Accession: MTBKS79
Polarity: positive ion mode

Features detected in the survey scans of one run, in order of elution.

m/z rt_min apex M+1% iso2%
559.364 46.79 1.2e4 - -
672.468 46.79 1.1e4 - -
519.138 46.79 1.1e4 - -
304.634 46.79 1.0e4 - -
707.432 46.79 9.6e3 - -
345.282 46.82 1.5e4 - -
325.321 46.82 9.9e3 - -
342.732 46.82 9.1e3 - -
1022.770 46.82 8.9e3 - -
1121.642 46.82 8.5e3 - -
1124.722 46.86 2.3e4 - -
380.038 46.86 2.1e4 - -
711.484 46.86 1.5e4 - -
757.526 46.86 9.0e3 - -
741.527 46.86 8.7e3 - -
327.271 46.89 2.3e4 - -
189.018 46.89 1.6e4 - -
608.268 46.89 1.4e4 - -
757.544 46.89 9.7e3 - -
641.271 46.92 1.3e4 - -
740.523 46.95 1.8e4 - -
236.179 46.95 1.5e4 - -
872.578 46.95 1.3e4 - -
1133.743 46.98 3.3e4 - -
731.462 47.01 1.6e4 - -
811.904 47.01 1.0e4 - -
728.523 47.04 4.2e4 - -
327.271 47.04 1.9e4 - -
556.173 47.04 1.8e4 - -
117.589 47.04 1.6e4 - -
702.475 47.04 1.2e4 - -
540.926 47.07 9.1e3 - -
685.467 47.11 1.4e4 - -
425.266 47.11 1.2e4 - -
359.746 47.11 1.0e4 - -
382.029 47.14 3.2e4 - -
189.018 47.14 1.5e4 - -
539.615 47.17 1.3e4 - -
728.509 47.17 1.3e4 - -
725.494 47.17 1.0e4 - -
